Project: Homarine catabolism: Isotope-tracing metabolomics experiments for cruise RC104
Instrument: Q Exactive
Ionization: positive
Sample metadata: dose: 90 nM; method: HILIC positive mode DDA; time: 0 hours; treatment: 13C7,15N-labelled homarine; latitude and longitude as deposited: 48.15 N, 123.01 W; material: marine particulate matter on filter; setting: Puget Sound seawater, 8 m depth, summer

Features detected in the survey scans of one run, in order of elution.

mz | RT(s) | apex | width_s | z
215.0891 | 886 | 3.1e4 | 40 | -
379.9376 | 886 | 1.9e4 | 44 | -
286.0009 | 886 | 1.7e4 | 42 | -
260.9875 | 886 | 1.3e4 | 12 | -
232.1133 | 886 | 1.0e4 | 28 | -
181.1626 | 886 | 9.7e3 | 25 | -
182.0332 | 888 | 2.5e4 | 12 | -
102.5359 | 888 | 1.9e4 | 126 | -
164.1362 | 888 | 1.7e4 | 62 | -
170.0269 | 888 | 1.3e4 | 17 | -
186.1852 | 888 | 9.9e3 | 45 | -
299.9302 | 888 | 8.1e3 | 21 | -
252.1439 | 888 | 7.9e3 | 69 | -
229.1989 | 888 | 6.7e3 | 17 | -
486.8581 | 888 | 6.7e3 | 11 | -
194.0845 | 889 | 4.2e4 | 344 | -
297.0564 | 889 | 1.0e4 | 29 | -
142.1227 | 889 | 7.8e3 | 10 | -
75.0941 | 889 | 6.6e3 | 10 | -
400.9115 | 891 | 1.9e4 | 43 | -
215.0865 | 891 | 1.7e4 | 41 | -
77.0392 | 891 | 1.0e4 | 26 | -
225.9796 | 892 | 9.9e3 | 22 | -
127.0866 | 892 | 9.2e3 | 12 | -
178.0824 | 892 | 8.7e3 | 190 | -
315.9582 | 892 | 6.6e3 | 18 | -
113.0712 | 893 | 8.9e3 | 14 | -
76.0763 | 893 | 7.6e3 | 10 | -
301.9780 | 893 | 7.2e3 | 16 | -
240.1421 | 893 | 6.7e3 | 38 | -
364.9445 | 895 | 1.7e4 | 22 | -
81.5211 | 895 | 1.2e4 | 57 | -
297.8972 | 895 | 9.5e3 | 20 | -
404.9865 | 895 | 8.5e3 | 11 | -
158.1539 | 895 | 8.4e3 | 48 | -
270.1479 | 896 | 1.4e4 | 7 | -
516.8504 | 896 | 9.5e3 | 15 | -
158.0964 | 896 | 6.8e3 | 10 | -
304.9771 | 898 | 1.5e4 | 44 | -
97.0400 | 898 | 1.2e4 | 78 | -
125.0470 | 898 | 1.1e4 | 31 | -
142.9385 | 898 | 1.1e4 | 35 | -
299.9809 | 899 | 3.5e4 | 59 | 1
242.9769 | 899 | 3.2e4 | 47 | -
322.9461 | 899 | 2.9e4 | 43 | -
442.8831 | 899 | 1.2e4 | 13 | -
226.9765 | 899 | 1.1e4 | 31 | -
165.1466 | 899 | 9.0e3 | 87 | -
179.0636 | 899 | 7.9e3 | 30 | -
119.0358 | 899 | 7.3e3 | 36 | -
349.9678 | 900 | 1.7e4 | 37 | -
240.9564 | 900 | 1.6e4 | 44 | -
179.0538 | 900 | 1.4e4 | 58 | -
106.0528 | 900 | 1.1e4 | 58 | -
406.9158 | 900 | 1.0e4 | 31 | -
344.9153 | 900 | 1.0e4 | 14 | -
319.1142 | 900 | 1.0e4 | 27 | -
169.0470 | 900 | 6.8e3 | 44 | -
258.9544 | 902 | 3.2e4 | 49 | -
468.9037 | 902 | 1.4e4 | 24 | -
187.1263 | 902 | 9.6e3 | 28 | -
470.9009 | 902 | 7.5e3 | 9 | -
357.9712 | 903 | 1.3e4 | 33 | -
283.9700 | 903 | 8.4e3 | 30 | -
244.9744 | 903 | 7.4e3 | 24 | -
298.9469 | 905 | 1.5e4 | 39 | -
116.1072 | 905 | 9.1e3 | 66 | -
117.1024 | 905 | 8.3e3 | 99 | -
159.0163 | 905 | 7.2e3 | 27 | -
123.3941 | 906 | 1.2e4 | 34 | -
241.9428 | 906 | 1.2e4 | 33 | -
475.9603 | 906 | 9.3e3 | 18 | -
448.9141 | 906 | 8.5e3 | 18 | -
167.0613 | 908 | 1.1e4 | 50 | -
341.9938 | 908 | 1.1e4 | 41 | -
284.9668 | 908 | 1.0e4 | 33 | -
164.6117 | 908 | 7.9e3 | 29 | -
163.5244 | 908 | 7.7e3 | 19 | -
184.0743 | 908 | 7.3e3 | 15 | -
208.1695 | 908 | 7.0e3 | 12 | -
282.9693 | 909 | 3.1e4 | 31 | -
223.9449 | 909 | 1.3e4 | 29 | -
209.0518 | 909 | 8.0e3 | 39 | -
316.9449 | 909 | 7.9e3 | 10 | -
290.2686 | 909 | 7.8e3 | 26 | -
183.0343 | 909 | 7.5e3 | 9 | -
141.1385 | 909 | 7.4e3 | 24 | -
107.0607 | 909 | 6.7e3 | 19 | -
396.3945 | 910 | 1.1e4 | 50 | -
115.0949 | 910 | 8.2e3 | 89 | -
153.0505 | 910 | 8.1e3 | 51 | -
101.0794 | 910 | 8.1e3 | 42 | -
450.9471 | 910 | 7.2e3 | 31 | -
171.1855 | 910 | 6.6e3 | 45 | -
473.9633 | 912 | 1.6e4 | 24 | 1
257.9203 | 912 | 1.1e4 | 50 | -
281.9353 | 912 | 9.8e3 | 43 | -
112.0508 | 912 | 8.3e3 | 226 | -
115.9642 | 912 | 6.8e3 | 9 | -
142.0480 | 913 | 1.7e4 | 8 | -
150.0266 | 915 | 8.1e3 | 59 | -
162.9844 | 915 | 7.5e3 | 43 | -
123.0659 | 916 | 8.7e3 | 27 | -
212.9383 | 916 | 6.8e3 | 16 | -
105.0743 | 917 | 9.7e3 | 131 | -
242.9955 | 922 | 8.0e3 | 59 | -
95.0244 | 923 | 2.5e4 | 194 | -
141.0064 | 923 | 1.4e4 | 72 | -
188.9232 | 923 | 6.7e3 | 7 | -
182.0342 | 925 | 1.6e4 | 9 | -
122.6881 | 925 | 1.2e4 | 59 | -
319.1150 | 925 | 8.2e3 | 33 | -
268.9770 | 925 | 7.2e3 | 28 | -
83.0390 | 926 | 9.3e3 | 13 | -
141.1134 | 926 | 7.8e3 | 18 | -
199.1693 | 926 | 7.1e3 | 8 | -
195.0250 | 927 | 2.1e4 | 41 | -
131.1179 | 927 | 1.8e4 | 127 | -
498.9144 | 927 | 7.9e3 | 74 | -
138.0549 | 927 | 7.0e3 | 34 | -
123.0156 | 929 | 9.4e3 | 20 | -
359.1383 | 929 | 7.1e3 | 13 | -
130.1340 | 929 | 6.9e3 | 16 | -
308.0908 | 930 | 1.3e4 | 18 | -
123.0552 | 930 | 7.7e3 | 16 | -
225.9796 | 932 | 6.8e3 | 17 | -
184.0750 | 933 | 7.6e3 | 40 | -
536.1648 | 933 | 7.4e3 | 24 | -
163.5245 | 933 | 7.1e3 | 14 | -
142.0480 | 935 | 1.7e4 | 37 | -
331.0106 | 935 | 7.1e3 | 9 | -
127.0866 | 935 | 6.6e3 | 23 | -
122.9694 | 935 | 6.6e3 | 15 | -
159.9747 | 935 | 6.6e3 | 15 | -
280.0018 | 936 | 7.2e3 | 20 | -
232.9836 | 937 | 2.4e4 | 54 | -
383.3992 | 937 | 2.1e4 | 398 | -
95.0860 | 937 | 7.9e3 | 45 | -
312.0160 | 937 | 7.4e3 | 52 | -
358.2009 | 937 | 7.4e3 | 31 | -
199.1693 | 937 | 7.2e3 | 9 | -
117.0661 | 937 | 7.1e3 | 64 | -
193.1335 | 937 | 6.9e3 | 16 | -
280.9987 | 939 | 7.2e3 | 24 | -
128.0707 | 939 | 6.9e3 | 23 | -
132.9659 | 940 | 1.1e4 | 21 | -
74.0328 | 940 | 8.9e3 | 64 | -
171.1854 | 940 | 8.0e3 | 14 | -
109.1015 | 940 | 7.3e3 | 38 | -
141.0220 | 940 | 6.8e3 | 28 | -
134.1176 | 942 | 8.1e3 | 10 | -
156.9825 | 943 | 2.5e4 | 47 | -
503.9111 | 943 | 1.4e4 | 17 | -
106.0379 | 943 | 1.1e4 | 28 | -
99.9877 | 943 | 1.1e4 | 70 | -
191.9571 | 943 | 7.6e3 | 14 | -
349.9677 | 943 | 7.0e3 | 16 | -
226.1588 | 945 | 1.0e4 | 16 | -
123.0654 | 945 | 9.9e3 | 68 | -
187.1263 | 945 | 7.6e3 | 38 | -
361.9189 | 946 | 8.1e3 | 13 | -
468.9050 | 946 | 7.3e3 | 17 | -
355.3679 | 946 | 7.2e3 | 43 | -
181.9942 | 946 | 6.6e3 | 17 | -
259.0080 | 947 | 8.4e3 | 47 | -
163.5245 | 947 | 7.7e3 | 21 | -
164.6119 | 947 | 7.6e3 | 21 | -
243.0163 | 947 | 7.6e3 | 42 | -
142.1227 | 947 | 7.3e3 | 21 | -
359.1383 | 947 | 7.0e3 | 20 | -
203.1503 | 949 | 1.8e4 | 25 | -
158.1651 | 949 | 1.1e4 | 89 | -
154.0048 | 949 | 8.3e3 | 14 | -
319.1146 | 949 | 8.2e3 | 13 | -
416.9779 | 949 | 7.8e3 | 7 | -
226.1800 | 949 | 7.1e3 | 16 | -
99.9710 | 949 | 6.8e3 | 34 | -
123.3943 | 950 | 1.3e4 | 29 | -
158.1539 | 950 | 1.1e4 | 23 | -
225.9840 | 950 | 7.1e3 | 57 | -
183.0323 | 952 | 1.0e4 | 261 | -
138.9688 | 952 | 7.1e3 | 20 | -
123.0152 | 953 | 1.0e4 | 92 | -
137.0559 | 953 | 9.0e3 | 54 | -
101.0349 | 953 | 8.9e3 | 225 | -
158.9860 | 953 | 8.4e3 | 37 | -
415.9812 | 953 | 8.2e3 | 32 | -
128.9536 | 954 | 8.5e3 | 45 | -
208.1696 | 954 | 7.1e3 | 21 | -
470.9380 | 956 | 6.9e3 | 32 | -
500.9476 | 956 | 6.9e3 | 17 | -
181.1626 | 956 | 6.7e3 | 18 | -
198.0091 | 957 | 4.0e4 | 62 | -
142.0479 | 959 | 1.4e4 | 8 | -
524.8964 | 959 | 7.5e3 | 10 | -
142.0037 | 959 | 7.5e3 | 134 | -
416.9779 | 959 | 7.4e3 | 7 | -
240.1422 | 959 | 7.3e3 | 33 | -
374.9619 | 960 | 9.8e3 | 50 | -
344.9552 | 960 | 9.6e3 | 62 | -
180.9975 | 960 | 7.6e3 | 22 | -
315.9986 | 961 | 1.0e4 | 8 | -
375.1158 | 961 | 7.6e3 | 13 | -
319.1146 | 963 | 1.1e4 | 47 | -
123.0552 | 963 | 8.8e3 | 17 | -
147.0077 | 963 | 8.7e3 | 107 | -
473.9636 | 963 | 6.9e3 | 10 | -
269.9738 | 964 | 1.0e4 | 70 | -
83.0393 | 964 | 8.0e3 | 8 | -
119.0358 | 964 | 8.0e3 | 23 | -
409.9839 | 964 | 7.6e3 | 67 | -
259.0081 | 964 | 7.2e3 | 59 | -
384.4025 | 964 | 6.8e3 | 16 | -
91.0296 | 966 | 2.4e4 | 150 | -
184.0373 | 966 | 1.3e4 | 148 | -
519.8882 | 966 | 8.3e3 | 10 | -
196.9752 | 966 | 7.1e3 | 36 | -
186.0543 | 966 | 6.7e3 | 7 | -
201.0012 | 967 | 9.5e3 | 77 | -
286.9853 | 967 | 8.0e3 | 59 | -
169.0470 | 967 | 7.9e3 | 43 | -
136.9708 | 967 | 6.9e3 | 41 | -
168.0253 | 968 | 9.7e3 | 64 | -
495.8830 | 968 | 7.9e3 | 24 | -
212.9858 | 970 | 2.8e4 | 317 | -
156.9826 | 970 | 2.5e4 | 48 | -
649.8816 | 971 | 6.7e3 | 18 | -
355.3680 | 971 | 6.7e3 | 17 | -
142.0479 | 973 | 1.7e4 | 7 | -
175.1229 | 973 | 7.6e3 | 14 | -
131.0816 | 973 | 7.6e3 | 39 | -
300.9653 | 973 | 7.0e3 | 59 | -
301.9517 | 974 | 8.6e3 | 66 | -
354.9773 | 974 | 6.6e3 | 20 | -
99.9710 | 976 | 1.0e4 | 110 | -
163.5246 | 976 | 7.7e3 | 132 | -
154.0048 | 976 | 6.8e3 | 13 | -
362.9270 | 977 | 7.1e3 | 10 | -
115.0602 | 978 | 1.5e4 | 53 | -
254.9987 | 978 | 1.3e4 | 40 | -
317.0780 | 978 | 7.2e3 | 11 | -
176.0254 | 978 | 6.9e3 | 69 | -
98.9846 | 978 | 6.6e3 | 43 | -
123.0657 | 980 | 9.2e3 | 41 | -
106.0529 | 980 | 9.2e3 | 59 | -
747.8304 | 980 | 7.4e3 | 21 | -
183.1604 | 980 | 7.0e3 | 21 | -
544.9376 | 981 | 8.9e3 | 63 | -
135.0475 | 983 | 1.5e4 | 10 | -
311.9660 | 984 | 9.8e3 | 52 | -
352.2591 | 984 | 8.5e3 | 188 | -
500.9479 | 984 | 7.7e3 | 11 | -
111.5410 | 984 | 7.4e3 | 53 | -
142.9963 | 984 | 6.7e3 | 46 | -
142.0480 | 986 | 1.6e4 | 40 | -
280.0019 | 986 | 7.8e3 | 23 | -
192.9540 | 987 | 8.0e3 | 17 | -
101.0794 | 987 | 7.6e3 | 50 | -
142.1226 | 987 | 7.0e3 | 29 | -
454.9603 | 990 | 8.1e3 | 13 | -
375.1158 | 990 | 7.8e3 | 27 | -
315.9985 | 990 | 7.7e3 | 7 | -
345.9157 | 990 | 6.7e3 | 19 | -
123.3941 | 991 | 1.1e4 | 39 | -
222.9524 | 991 | 8.9e3 | 76 | -
98.9888 | 991 | 6.8e3 | 15 | -
158.9861 | 993 | 7.6e3 | 19 | -
268.9769 | 994 | 7.6e3 | 26 | -
122.9692 | 994 | 6.9e3 | 16 | -
114.9555 | 996 | 1.5e4 | 37 | -
86.0799 | 996 | 8.6e3 | 83 | -
354.9773 | 996 | 7.5e3 | 20 | -
181.1627 | 997 | 9.2e3 | 23 | -
495.8828 | 997 | 6.7e3 | 6 | -
280.9987 | 997 | 6.7e3 | 39 | -
81.5211 | 998 | 1.3e4 | 25 | -
394.0063 | 998 | 6.8e3 | 59 | -
103.5513 | 1000 | 9.2e3 | 28 | -
308.9901 | 1000 | 8.5e3 | 131 | -
189.1596 | 1001 | 2.3e4 | 22 | -
203.0065 | 1001 | 1.1e4 | 78 | -
136.9708 | 1001 | 7.8e3 | 26 | -
315.9984 | 1001 | 7.6e3 | 20 | -
144.0309 | 1001 | 7.2e3 | 89 | -
359.1382 | 1001 | 7.0e3 | 15 | -
116.0708 | 1003 | 2.5e4 | 30 | -
344.9551 | 1003 | 9.4e3 | 27 | -
416.9778 | 1003 | 9.0e3 | 62 | -
83.0393 | 1003 | 8.8e3 | 32 | -
187.1263 | 1003 | 8.4e3 | 108 | -
223.0208 | 1004 | 1.3e4 | 9 | -
525.8927 | 1004 | 8.9e3 | 13 | -
123.0151 | 1004 | 8.3e3 | 55 | -
133.0972 | 1006 | 3.4e4 | 30 | -
434.9293 | 1006 | 9.6e3 | 234 | -
181.9943 | 1006 | 8.2e3 | 62 | -
241.9987 | 1006 | 7.1e3 | 25 | -
142.1226 | 1006 | 6.8e3 | 19 | -
418.9517 | 1007 | 1.1e4 | 234 | -
141.1134 | 1007 | 8.6e3 | 13 | -
109.1015 | 1007 | 6.9e3 | 16 | -
346.9496 | 1010 | 1.4e4 | 80 | -
74.0329 | 1010 | 8.9e3 | 25 | -
145.0276 | 1010 | 8.3e3 | 120 | -
83.5364 | 1011 | 1.7e4 | 26 | -
294.9786 | 1011 | 6.9e3 | 67 | -
156.9825 | 1013 | 2.2e4 | 29 | -
123.3942 | 1013 | 1.1e4 | 37 | -
158.1539 | 1013 | 8.7e3 | 57 | -
454.9603 | 1013 | 7.7e3 | 32 | -
242.9956 | 1014 | 9.8e3 | 49 | -
256.9755 | 1016 | 8.0e3 | 14 | -
304.9928 | 1016 | 7.7e3 | 27 | -
168.0253 | 1016 | 6.6e3 | 20 | -
163.0753 | 1017 | 7.5e3 | 106 | -
132.1020 | 1019 | 1.7e4 | 10 | -
111.5410 | 1019 | 1.3e4 | 6 | -
117.1137 | 1019 | 1.1e4 | 10 | -
138.0549 | 1019 | 1.1e4 | 4 | -
354.9775 | 1019 | 9.1e3 | 13 | -
252.1439 | 1019 | 8.7e3 | 16 | -
260.0011 | 1019 | 8.7e3 | 23 | -
544.9378 | 1019 | 7.7e3 | 43 | -
290.2687 | 1019 | 7.2e3 | 63 | -
73.0767 | 1019 | 6.9e3 | 11 | -
384.4025 | 1019 | 6.8e3 | 29 | -
261.9459 | 1020 | 1.0e4 | 187 | -
169.0471 | 1020 | 8.7e3 | 36 | -
137.0560 | 1020 | 7.9e3 | 141 | -
199.1692 | 1020 | 7.1e3 | 53 | -
138.9689 | 1021 | 8.6e3 | 52 | -
165.0508 | 1021 | 8.3e3 | 173 | -
311.9551 | 1021 | 7.6e3 | 10 | -
280.0019 | 1021 | 7.2e3 | 7 | -
300.9653 | 1021 | 7.1e3 | 113 | -
453.9738 | 1023 | 1.3e4 | 10 | -
390.9393 | 1023 | 1.2e4 | 36 | -
512.8947 | 1023 | 9.3e3 | 135 | -
315.0034 | 1023 | 8.1e3 | 55 | -
253.9612 | 1024 | 7.0e3 | 27 | -
181.0476 | 1026 | 2.7e4 | 187 | -
106.0529 | 1026 | 8.3e3 | 21 | -
88.0877 | 1027 | 9.9e3 | 21 | -
162.1277 | 1027 | 9.0e3 | 49 | -
229.1990 | 1027 | 8.4e3 | 113 | -
280.9986 | 1027 | 6.6e3 | 55 | -
158.9861 | 1029 | 8.2e3 | 63 | -
283.9538 | 1030 | 9.8e3 | 117 | -
87.0558 | 1030 | 8.8e3 | 19 | -
359.1382 | 1030 | 7.9e3 | 30 | -
112.0872 | 1030 | 7.8e3 | 46 | -
256.9756 | 1030 | 7.4e3 | 64 | -
286.9853 | 1030 | 6.9e3 | 47 | -
145.0971 | 1030 | 6.7e3 | 14 | -
226.1589 | 1032 | 8.1e3 | 50 | -
134.0964 | 1032 | 7.4e3 | 21 | -
374.9619 | 1032 | 6.8e3 | 19 | -
226.1800 | 1033 | 7.9e3 | 50 | -
179.0637 | 1033 | 7.8e3 | 14 | -
119.0398 | 1034 | 1.9e4 | 45 | -
115.0601 | 1034 | 1.4e4 | 17 | -
229.9498 | 1034 | 1.3e4 | 96 | -
62.9825 | 1034 | 9.3e3 | 87 | -
88.1126 | 1034 | 8.2e3 | 86 | -
178.1225 | 1034 | 7.1e3 | 86 | -
255.9622 | 1036 | 1.1e4 | 107 | -
315.9987 | 1036 | 7.9e3 | 16 | -
75.0941 | 1036 | 7.4e3 | 19 | -
164.6117 | 1036 | 7.2e3 | 65 | -
123.3941 | 1037 | 1.1e4 | 33 | -
149.0597 | 1039 | 7.0e3 | 11 | -
242.9956 | 1040 | 8.8e3 | 20 | -
118.1228 | 1040 | 7.6e3 | 16 | -
358.2010 | 1040 | 6.8e3 | 36 | -
127.0172 | 1042 | 6.6e3 | 31 | -
221.0232 | 1043 | 4.0e4 | 488 | -
324.9677 | 1043 | 9.5e3 | 114 | -
104.0494 | 1043 | 8.9e3 | 13 | -
172.1524 | 1044 | 1.3e4 | 14 | -
74.5312 | 1044 | 1.0e4 | 40 | -
131.0815 | 1044 | 7.5e3 | 89 | -
162.1277 | 1044 | 6.8e3 | 27 | -
115.0601 | 1046 | 1.2e4 | 33 | -
525.8928 | 1046 | 1.0e4 | 53 | -
649.8815 | 1046 | 8.5e3 | 46 | -
147.0077 | 1046 | 8.2e3 | 63 | -
181.9943 | 1047 | 8.8e3 | 57 | -
330.9752 | 1047 | 8.3e3 | 34 | -
327.9436 | 1047 | 7.1e3 | 42 | -
86.0799 | 1049 | 7.1e3 | 46 | -
150.0267 | 1049 | 6.9e3 | 30 | -
127.0867 | 1049 | 6.9e3 | 100 | -
289.9840 | 1050 | 7.6e3 | 11 | -
220.1331 | 1052 | 1.8e4 | 10 | -
663.8608 | 1052 | 1.1e4 | 113 | -
144.0309 | 1052 | 1.0e4 | 12 | -
319.1139 | 1052 | 8.5e3 | 30 | -
142.0479 | 1053 | 1.4e4 | 19 | -
83.0393 | 1053 | 1.1e4 | 40 | -
103.0869 | 1053 | 1.0e4 | 102 | -
